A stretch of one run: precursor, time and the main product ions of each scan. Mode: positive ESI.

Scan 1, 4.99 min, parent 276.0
85.0 8
158.9 8
173.0 5
176.9 9
198.9 6
204.9 5
216.9 10
230.9 5
235.0 100
236.0 13
237.0 7
250.9 7
253.0 22
254.0 5
259.0 5

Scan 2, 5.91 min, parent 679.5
337.1 8
338.1 2
365.1 13
366.1 2
679.3 2
679.5 100

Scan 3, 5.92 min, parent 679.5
337.1 7
365.1 16
366.1 4
679.3 2
679.3 3
679.5 100

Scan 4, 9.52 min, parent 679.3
227.0 6
337.1 57
338.1 14
365.1 100
366.1 27
676.8 4
677.5 6
679.5 27

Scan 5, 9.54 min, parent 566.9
91.0 42
159.0 69
184.9 5
227.0 100
282.3 8
299.3 7
310.3 11
322.9 13
337.1 5
390.9 9

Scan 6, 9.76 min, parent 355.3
80.9 5
91.0 13
159.0 9
222.9 8
355.3 100

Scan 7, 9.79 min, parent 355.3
91.0 18
159.0 5
161.0 9
200.9 6
216.9 7
222.9 6
355.3 100

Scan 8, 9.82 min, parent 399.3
130.0 13
399.2 6
399.3 100

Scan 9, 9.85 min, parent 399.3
129.0 5
130.0 9
399.3 100

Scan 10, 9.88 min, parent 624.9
216.9 4
227.0 6
476.0 2
478.0 4
540.0 10
558.0 2
622.0 100
623.0 16

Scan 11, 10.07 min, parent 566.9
91.0 20
130.0 2
159.0 44
161.0 3
227.0 100
228.0 8
229.0 3
294.9 3
362.9 3
390.9 3
563.4 2

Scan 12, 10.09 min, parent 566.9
91.0 21
159.0 74
184.9 4
227.0 100
228.0 4
229.0 2
294.9 5
362.9 3

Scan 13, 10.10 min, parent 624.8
159.0 4
216.9 7
227.0 11
478.0 3
540.0 8
558.0 3
622.0 100
623.0 13

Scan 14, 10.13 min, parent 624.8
91.0 2
159.0 5
216.9 4
218.9 3
227.0 11
476.0 2
478.0 3
540.0 10
558.0 5
621.4 2
621.9 2
622.0 100
623.0 22

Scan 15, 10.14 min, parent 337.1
133.0 7
335.2 21
337.1 100
337.2 6

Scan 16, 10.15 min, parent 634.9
91.0 17
130.0 4
159.0 49
216.9 3
227.0 100
229.0 3
362.9 4

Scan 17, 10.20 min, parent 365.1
91.0 100
159.0 73
161.0 9
184.9 6
227.0 27
365.1 83

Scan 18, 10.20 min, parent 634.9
91.0 12
159.0 43
216.9 4
218.9 4
227.0 100
228.0 6
294.9 7
362.9 9
430.9 3

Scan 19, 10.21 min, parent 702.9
91.0 8
133.0 4
159.0 33
218.9 4
227.0 100
228.0 4
266.0 4
294.9 8
362.9 13
365.1 10
430.9 4
699.2 9
699.5 8
700.0 9

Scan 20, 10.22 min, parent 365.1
91.0 100
159.0 59
161.0 4
184.9 4
227.0 27
365.1 56
365.2 4

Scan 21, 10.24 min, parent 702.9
91.0 9
159.0 22
227.0 100
228.0 4
294.9 4
362.9 15
365.1 5
430.9 6
644.0 6
699.5 11
699.7 10
700.0 8
701.0 4

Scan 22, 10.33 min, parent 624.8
91.0 3
159.0 8
216.9 8
218.9 4
227.0 20
394.0 3
414.0 3
456.0 2
476.0 2
478.0 5
540.0 11
558.0 3
621.4 4
622.0 100
623.0 15

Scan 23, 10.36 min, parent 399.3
130.0 17
135.0 4
337.1 4
379.3 5
399.2 8
399.3 100

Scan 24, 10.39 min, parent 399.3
130.0 14
261.1 3
337.1 6
399.2 6
399.3 7
399.3 100

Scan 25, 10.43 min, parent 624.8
91.0 3
159.0 9
216.9 10
218.9 5
227.0 21
294.9 2
416.0 2
476.0 3
478.0 3
540.0 12
558.0 4
622.0 100
623.0 18

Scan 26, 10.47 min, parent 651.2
91.0 4
159.0 8
216.9 2
227.0 18
243.9 3
337.1 100
338.1 21
651.5 20

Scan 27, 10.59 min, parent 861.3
159.0 5
216.9 3
227.0 12
243.9 3
247.8 2
352.9 2
496.3 2
670.5 2
830.5 2
841.9 2
848.3 2
857.9 5
858.3 4
858.6 5
858.9 4
859.3 4
859.6 5
860.9 92
861.1 3
861.3 100
861.6 80

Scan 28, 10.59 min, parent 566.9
91.0 16
130.0 5
159.0 61
227.0 100
228.0 3
266.0 3
362.9 4

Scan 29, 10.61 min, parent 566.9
91.0 25
130.0 3
159.0 55
160.0 3
227.0 100
228.0 4
294.9 4
362.9 4
567.3 2

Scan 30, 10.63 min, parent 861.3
117.1 2
159.0 4
216.9 4
227.0 8
266.0 2
445.3 2
447.3 2
525.9 2
554.9 2
583.4 2
641.9 2
679.4 2
830.3 2
841.8 2
842.3 2
844.6 2
847.6 2
857.8 2
857.9 4
858.3 3
858.9 2
859.3 2
859.6 6
860.9 76
861.1 3
861.3 100
861.4 3
861.6 79

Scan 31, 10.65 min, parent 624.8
91.0 4
130.0 2
159.0 14
216.9 14
218.9 4
227.0 23
332.0 2
352.9 2
394.0 3
416.0 2
476.0 4
478.0 5
540.0 13
558.0 3
621.9 3
622.0 100
623.0 19

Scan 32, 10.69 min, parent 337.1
133.0 6
135.0 7
335.2 13
337.1 100

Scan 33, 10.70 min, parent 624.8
91.0 4
130.0 3
159.0 16
216.9 13
218.9 5
227.0 24
228.0 3
352.9 4
394.0 3
416.0 2
456.0 3
476.0 3
478.0 5
540.0 11
558.0 3
621.4 3
622.0 100
623.0 2
623.0 19

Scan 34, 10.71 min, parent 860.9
99.1 2
159.0 3
216.9 5
227.0 10
257.0 2
266.0 2
422.9 2
438.3 2
447.3 2
467.3 2
496.8 2
525.4 2
612.4 3
838.2 2
841.8 2
844.6 2
857.9 4
858.2 2
858.3 2
858.6 3
859.3 3
860.6 4
860.7 2
860.8 2
860.9 72
861.0 3
861.1 5
861.3 100

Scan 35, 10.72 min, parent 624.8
91.0 3
159.0 8
216.9 15
218.9 3
227.0 19
414.0 3
416.0 3
478.0 3
540.0 8
558.0 3
622.0 100
623.0 15

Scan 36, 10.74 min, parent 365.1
91.0 100
159.0 61
161.0 7
227.0 30
243.1 6
363.3 4
365.1 76
365.2 7

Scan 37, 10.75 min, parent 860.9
130.0 2
159.0 3
218.9 2
227.0 9
266.0 2
467.3 2
496.3 2
496.8 2
525.8 2
554.9 2
844.8 2
857.6 2
857.9 4
858.1 2
858.3 3
858.6 4
858.9 2
859.3 2
860.6 5
860.7 2
860.9 70
861.3 100

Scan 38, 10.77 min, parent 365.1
91.0 100
130.0 4
159.0 82
227.0 24
365.1 5
365.1 81

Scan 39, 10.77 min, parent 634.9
91.0 13
130.0 2
158.9 3
159.0 41
161.0 3
227.0 100
228.0 4
240.9 2
294.9 4
362.9 5

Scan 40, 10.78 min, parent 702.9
91.0 11
159.0 22
216.9 4
227.0 100
228.0 3
266.0 2
294.9 3
362.9 15
365.1 5
430.9 5
699.2 5
699.5 6
699.7 4
699.8 2
700.0 5
700.5 2

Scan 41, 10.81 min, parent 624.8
91.0 2
159.0 6
216.9 16
218.9 4
227.0 21
266.0 2
352.9 2
476.0 3
478.0 4
540.0 10
558.0 2
621.4 2
622.0 100
623.0 18

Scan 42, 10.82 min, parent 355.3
80.9 11
82.9 8
91.0 22
159.0 15
227.0 5
355.2 4
355.3 100

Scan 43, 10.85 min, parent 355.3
80.9 10
91.0 21
159.0 9
217.1 5
355.3 100

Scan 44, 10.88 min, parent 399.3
130.0 16
379.3 4
399.2 6
399.3 5
399.3 100

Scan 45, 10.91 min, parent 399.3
91.0 4
130.0 23
135.0 4
397.3 3
399.2 3
399.3 100

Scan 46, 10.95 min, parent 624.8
91.0 4
130.0 2
159.0 10
216.9 15
218.9 5
227.0 22
266.0 4
352.9 4
476.0 3
478.0 4
540.0 8
558.0 4
621.4 2
621.9 2
622.0 100
623.0 19

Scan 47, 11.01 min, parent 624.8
81.0 2
91.0 5
159.0 11
216.9 13
218.9 4
227.0 25
394.0 3
414.0 2
456.0 2
478.0 4
540.0 9
558.0 2
622.0 100
623.0 20

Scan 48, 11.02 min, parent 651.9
91.0 9
108.0 3
130.0 6
159.0 13
227.0 22
242.9 3
243.9 5
266.0 3
337.1 100
338.1 17
648.4 8
648.8 8
649.1 4
649.5 4
651.7 41
651.9 29
652.0 2
652.2 11

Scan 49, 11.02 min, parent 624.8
91.0 4
130.0 3
159.0 16
216.9 11
218.9 7
227.0 24
266.0 3
352.9 2
414.0 3
456.0 3
476.0 4
478.0 4
540.0 11
558.0 5
622.0 100
623.0 13

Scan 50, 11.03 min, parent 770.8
91.0 4
117.1 4
159.0 24
227.0 100
294.9 8
362.9 26
430.9 13
735.8 3
738.8 4
745.5 4
754.1 3
757.8 5
758.3 3
767.3 3
767.5 4
768.0 4
768.3 3
768.5 8
768.7 3
768.8 11
768.9 3
769.0 9
769.1 4
769.2 4
769.3 8
770.9 4
771.1 3
771.2 9

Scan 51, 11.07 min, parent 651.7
91.0 4
159.0 5
216.9 4
227.0 20
243.9 4
337.0 3
337.1 100
338.1 24
648.1 4
648.4 10
648.8 7
649.4 3
651.4 31
651.7 42
651.9 36

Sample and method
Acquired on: maXis
Study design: Human fecal metabolomics study related to diabetes, with MZmine processed outputs.
Method: maXis instrument, LC-MS
Run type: blank
Project: SEED Grants B0016 - - Fecal MZmine Outputs ONLY
Keywords: diabetes, human, fecal
